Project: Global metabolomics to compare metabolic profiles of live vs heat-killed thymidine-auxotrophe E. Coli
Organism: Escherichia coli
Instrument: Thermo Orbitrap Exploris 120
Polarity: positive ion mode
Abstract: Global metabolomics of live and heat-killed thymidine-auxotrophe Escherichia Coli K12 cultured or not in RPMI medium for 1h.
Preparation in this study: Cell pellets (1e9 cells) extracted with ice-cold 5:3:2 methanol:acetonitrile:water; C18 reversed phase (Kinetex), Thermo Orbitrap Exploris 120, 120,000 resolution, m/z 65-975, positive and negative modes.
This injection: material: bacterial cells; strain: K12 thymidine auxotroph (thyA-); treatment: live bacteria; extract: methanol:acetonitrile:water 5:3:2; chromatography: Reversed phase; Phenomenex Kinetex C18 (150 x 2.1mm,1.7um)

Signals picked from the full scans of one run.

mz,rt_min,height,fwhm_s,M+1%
304.894,2.29,2.0e5,17,-
618.364,2.29,7.6e4,5,-
289.154,2.29,6.9e4,2,-
440.869,2.29,6.6e4,18,-
180.990,2.29,6.0e4,16,-
183.988,2.29,5.3e4,8,-
102.128,2.30,7.2e5,5,-
593.442,2.30,2.2e5,4,66
707.170,2.30,1.2e5,3,61
219.195,2.30,8.2e4,2,-
236.222,2.30,4.1e4,2,-
235.169,2.30,1.6e5,1,-
175.098,2.30,5.6e4,3,-
623.356,2.30,5.1e4,1,-
595.920,2.30,5.0e4,3,101
618.400,2.30,4.3e4,2,-
733.558,2.30,3.6e4,28,-
372.882,2.31,9.9e4,18,-
90.008,2.31,5.2e4,2,-
249.185,2.31,4.2e4,2,-
367.107,2.31,3.9e4,2,-
480.309,2.31,2.1e5,5,33
502.291,2.31,8.0e4,6,29
384.329,2.31,7.2e4,69,-
204.138,2.31,4.6e4,2,-
524.273,2.31,3.4e4,3,-
589.399,2.32,3.8e4,3,46
681.484,2.32,3.4e4,24,-
476.275,2.32,1.3e5,4,26
580.963,2.32,6.1e4,2,-
573.907,2.32,5.6e4,4,-
327.271,2.32,3.8e4,19,-
708.512,2.32,3.5e4,14,-
454.293,2.33,3.6e5,4,23
312.326,2.33,1.5e5,6,26
335.219,2.33,9.2e4,4,-
498.257,2.33,5.5e4,3,-
343.154,2.33,4.2e4,2,-
330.264,2.33,3.9e4,4,-
365.136,2.33,2.2e5,2,22
162.104,2.33,7.4e4,2,-
736.665,2.33,6.4e4,29,-
163.075,2.33,5.4e4,2,-
411.094,2.33,4.9e4,1,-
571.429,2.34,2.5e5,4,62
609.340,2.34,1.1e5,2,41
604.385,2.34,1.0e5,2,41
311.219,2.34,6.2e4,2,-
178.991,2.34,3.2e4,14,-
421.233,2.34,6.7e5,2,17
289.237,2.34,1.3e5,2,-
444.309,2.34,1.0e5,2,-
145.122,2.34,6.6e4,2,-
90.008,2.34,4.0e4,3,-
467.288,2.34,3.6e4,2,-
574.408,2.34,3.4e4,4,-
660.490,2.34,3.4e4,1,-
179.129,2.34,8.3e4,2,-
169.145,2.34,7.6e4,13,-
233.151,2.34,3.5e4,6,-
119.082,2.34,3.2e4,11,-
85.076,2.35,1.0e6,4,-
572.433,2.35,7.2e4,3,-
221.154,2.35,5.4e4,2,-
99.014,2.35,3.2e4,2,-
400.306,2.35,5.4e4,2,-
356.280,2.36,6.8e4,2,-
654.369,2.36,5.0e4,2,-
361.235,2.36,4.7e4,2,-
549.416,2.36,2.6e5,4,78
551.894,2.36,7.5e4,3,59
528.411,2.36,7.2e4,1,-
425.356,2.36,5.0e4,25,-
618.420,2.36,4.4e4,4,78
663.454,2.36,4.4e4,16,-
493.361,2.36,4.0e4,2,-
430.389,2.37,3.1e5,4,-
484.385,2.37,6.7e4,2,-
183.988,2.37,5.1e4,1,-
99.014,2.37,4.8e4,4,-
440.358,2.37,5.6e4,2,-
279.159,2.38,3.0e5,2,22
149.023,2.38,9.6e4,2,-
205.086,2.38,3.7e4,1,-
206.166,2.38,3.6e4,2,-
175.098,2.38,6.2e4,4,-
396.332,2.38,4.8e4,2,-
301.141,2.38,3.5e4,1,-
176.106,2.38,3.4e4,7,-
308.280,2.38,1.2e5,2,-
313.235,2.38,1.2e5,2,22
291.253,2.38,1.0e5,2,-
431.393,2.38,8.0e4,4,-
320.256,2.38,6.9e4,4,-
298.274,2.38,5.6e4,3,-
352.306,2.38,5.3e4,2,-
357.261,2.38,3.9e4,1,-
142.134,2.38,3.9e4,6,-
339.208,2.39,5.8e4,2,-
183.988,2.39,5.0e4,2,-
